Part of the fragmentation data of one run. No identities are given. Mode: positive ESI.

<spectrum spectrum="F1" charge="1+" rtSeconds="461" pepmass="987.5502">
<x>87.0452 89.0608 117.0925 119.8823 121.0658 124.9393 125.8819 182.9821 196.9975 742.7089 987.5496</x>
<i>2 2 2 2 3 2 1 2 3 2 100</i>
</spectrum>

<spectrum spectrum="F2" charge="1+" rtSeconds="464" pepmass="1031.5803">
<x>80.9491 87.0446 90.9771 158.9660 182.9820 196.9973 198.9759 212.9924 216.9233 226.9514 227.0088 241.0234 352.9034 420.8913 463.3083 507.3380 591.2804 679.3294 945.4573 946.4913 963.6212 1031.5795</x>
<i>2 5 4 5 3 3 1 2 4 11 3 2 1 2 2 3 1 2 4 2 1 100</i>
</spectrum>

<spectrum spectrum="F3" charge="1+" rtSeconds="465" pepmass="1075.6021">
<x>90.9770 124.9386 158.9638 182.9812 196.9971 212.9915 216.9255 226.9303 226.9511 227.9571 294.9404 329.2466 362.9249 430.9124 463.3090 465.2206 635.3047 989.5065 990.5186 1007.6505 1008.6598 1075.6038</x>
<i>24 2 25 4 2 2 5 3 54 2 2 2 8 7 3 1 1 3 2 4 4 100</i>
</spectrum>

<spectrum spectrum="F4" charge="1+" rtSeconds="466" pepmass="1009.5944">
<x>90.9771 158.9640 226.9511 401.2660 419.2756 445.2914 463.3029 464.3049 489.3172 507.3281 508.3321 533.3442 551.3548 552.3576 569.2847 595.3809 596.3828 613.3090 639.4025 657.3311 943.5218 1009.5974</x>
<i>8 9 16 11 10 25 23 6 20 35 11 11 35 10 9 23 8 9 7 6 11 100</i>
</spectrum>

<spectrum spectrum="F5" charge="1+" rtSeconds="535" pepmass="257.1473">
<x>95.0864 140.0699 141.0724 194.9452 197.8920 215.9044 217.9608 234.9559 251.8587 253.8836</x>
<i>3 100 4 2 2 2 4 17 2 9</i>
</spectrum>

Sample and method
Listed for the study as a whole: Homo sapiens, environmental samples
MS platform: Orbitrap (Q-Exactive)
Study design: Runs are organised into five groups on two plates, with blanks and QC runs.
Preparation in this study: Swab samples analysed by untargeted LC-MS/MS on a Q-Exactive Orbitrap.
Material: swab
MassIVE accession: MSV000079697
